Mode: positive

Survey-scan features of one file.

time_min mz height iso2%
2.65 227.102 3.5e1 -
2.65 157.136 2.9e1 -
2.65 137.025 2.8e1 -
2.65 274.171 2.6e1 -
2.65 195.122 2.5e1 -
2.66 213.156 1.4e1 -
2.66 123.050 3.3e1 -
2.66 185.126 1.9e1 -
2.66 449.202 1.4e1 -
2.67 165.055 2.7e1 -
2.69 184.095 2.6e1 -
2.69 433.164 2.1e1 -
2.70 233.145 3.7e1 -
2.70 111.024 1.9e1 -
2.70 461.198 1.9e1 -
2.72 304.179 1.8e1 -
2.73 331.188 2.7e1 -
2.74 281.144 6.8e1 -
2.75 516.196 3.4e1 -
2.75 158.082 3.3e1 -
2.76 166.086 2.0e1 -
2.77 259.035 7.2e1 -
2.78 260.151 7.4e1 -
2.78 243.127 5.5e1 -
2.78 308.084 2.5e1 -
2.78 120.085 2.1e1 -
2.78 331.183 1.9e1 -
2.78 130.012 1.5e1 -
2.79 114.976 1.3e1 -
2.81 130.973 4.1e1 -
2.82 128.958 3.5e1 -
2.85 275.005 2.1e1 -
2.88 189.122 7.4e1 -
2.88 401.175 1.9e1 -
2.90 235.142 6.1e1 -
2.91 363.146 5.6e1 -
2.91 141.965 3.1e1 -
2.92 247.125 5.5e1 -
2.92 213.155 1.5e1 -
2.93 335.097 5.5e1 -
2.93 261.135 2.4e1 -
2.93 111.022 2.1e1 -
2.93 186.953 2.2e1 -
2.93 102.016 1.4e1 -
2.94 302.200 2.3e1 -
2.96 113.969 5.6e1 -
2.97 332.204 3.6e1 -
2.98 158.004 3.2e1 -
2.99 130.008 1.9e1 -
3.00 102.019 1.7e1 -
3.01 111.026 2.4e1 -
3.02 128.957 4.3e1 -
3.02 146.062 2.1e1 -
3.04 113.968 5.3e1 -
3.04 136.067 3.0e1 -
3.04 185.165 1.5e1 -
3.06 130.971 4.2e1 -
3.08 916.151 1.6e1 -
3.10 274.166 2.1e1 -
3.10 116.079 1.9e1 -
3.12 113.971 5.2e1 -
3.14 886.161 2.5e1 -
3.15 116.074 1.9e1 -
3.15 597.104 1.6e1 -
3.16 128.954 3.4e1 -
3.16 416.231 1.7e1 -
3.16 102.023 1.6e1 -
3.19 223.102 4.2e1 -
3.20 192.065 3.5e1 -
3.20 130.068 1.8e1 -
3.20 141.963 4.3e1 -
3.22 411.066 2.1e1 -
3.22 165.055 1.5e1 -
3.24 166.086 2.8e1 -
3.25 599.112 3.6e1 -
3.26 186.957 2.4e1 -
3.27 130.970 5.1e1 -
3.27 563.225 1.8e1 -
3.28 342.193 2.6e1 -
3.31 110.024 1.3e1 -
3.31 295.118 4.3e1 -
3.31 419.096 3.6e1 -
3.31 375.214 2.3e1 -
3.31 213.071 1.9e1 -
3.35 265.148 7.4e1 -
3.35 781.369 3.8e1 -
3.37 581.113 7.3e1 -
3.37 111.023 2.2e1 -
3.37 563.093 1.8e1 -
3.38 661.053 2.1e1 -
3.40 599.126 7.5e1 -
3.40 552.552 1.3e1 -
3.44 141.965 3.8e1 -
3.44 147.045 3.6e1 -
3.44 102.016 1.5e1 -
3.46 693.034 3.9e1 -
3.48 316.209 5.6e1 -
3.49 757.126 2.8e1 -
3.49 375.206 2.4e1 -
3.49 377.172 1.8e1 -
3.49 130.014 1.5e1 -
3.50 374.216 6.3e1 -
3.50 113.969 5.7e1 -
3.50 612.133 4.7e1 -
3.50 473.233 2.3e1 -
3.53 186.955 1.8e1 -
3.54 236.092 4.1e1 -
3.55 379.052 3.3e1 -
3.56 743.147 4.8e1 -
3.58 487.549 2.2e1 -
3.60 1741.278 7.8e1 -
3.60 1216.120 4.4e1 -
3.60 634.013 3.7e1 -
3.60 681.029 3.5e1 -
3.60 318.020 2.1e1 -
3.61 607.561 5.1e1 -
3.61 427.132 4.2e1 -
3.61 680.018 3.4e1 -
3.61 1185.162 2.2e1 -
3.61 1193.161 1.3e1 -
3.64 438.155 3.1e1 -
3.64 369.106 4.3e1 -
3.64 382.221 2.9e1 -
3.65 111.025 2.2e1 -
3.66 727.145 7.6e1 -
3.67 479.052 2.7e1 -
3.70 147.048 4.2e1 -
3.70 263.133 4.1e1 -
3.70 773.156 6.4e1 -
3.71 203.971 2.0e1 -
3.73 111.024 2.6e1 -
3.75 727.132 5.1e1 -
3.75 102.019 1.5e1 -
3.76 113.968 5.1e1 -
3.77 452.146 7.9e1 -
3.77 245.182 7.4e1 -
3.78 585.602 4.0e1 -
3.79 680.020 5.9e1 -
3.79 1213.092 2.8e1 -
3.80 1744.283 7.7e1 -
3.80 1216.106 7.1e1 -
3.80 406.146 6.4e1 -
3.80 581.820 5.9e1 -
3.80 581.681 5.9e1 -
3.80 1217.132 4.4e1 -
3.80 1739.259 3.6e1 -
3.80 1193.182 3.5e1 -
3.81 597.106 7.6e1 -
3.81 1795.171 5.9e1 -
3.81 681.033 5.4e1 -
3.81 615.102 2.9e1 -
3.81 682.021 2.4e1 -
3.81 629.102 2.0e1 -
3.81 1212.103 1.7e1 -
3.81 1246.074 1.6e1 -
3.81 1183.172 5.7e1 -
3.81 608.563 5.1e1 -
3.81 607.083 1.9e1 -
3.82 681.026 4.8e1 -
3.82 1185.168 3.5e1 -
3.82 177.054 2.0e1 -
3.83 727.151 7.1e1 -
3.84 607.565 7.6e1 -
3.84 676.033 2.1e1 -
3.85 609.075 4.2e1 -
3.85 1794.178 4.1e1 -
3.85 619.066 3.8e1 -
3.85 609.567 2.4e1 -
3.85 636.031 2.4e1 -
3.85 545.081 1.6e1 -
3.86 408.161 6.3e1 -
3.86 409.163 3.2e1 -
3.86 1213.115 2.0e1 -
3.86 1200.127 3.1e1 -
3.87 302.197 3.9e1 -
3.87 599.573 2.0e1 -
3.87 1780.216 1.4e1 -
3.88 1147.204 4.1e1 -
3.88 549.121 1.5e1 -
3.89 215.067 4.2e1 -
3.89 568.510 2.0e1 -
3.91 169.050 3.6e1 -
3.91 141.962 2.5e1 -
3.92 385.107 6.9e1 -
3.92 524.127 3.9e1 -
3.92 1223.216 7.2e1 -
3.92 1277.130 4.8e1 -
3.92 1243.193 3.9e1 -
3.92 434.249 3.5e1 -
3.92 1244.159 3.2e1 -
3.92 1272.127 2.8e1 -
3.93 448.076 3.0e1 -
3.93 333.025 2.8e1 -
3.94 447.068 4.8e1 -
3.96 787.153 6.0e1 -
3.96 128.960 2.6e1 -
3.97 640.229 6.5e1 -
3.97 461.233 3.2e1 -
3.97 177.053 2.5e1 -
3.97 130.970 4.3e1 -
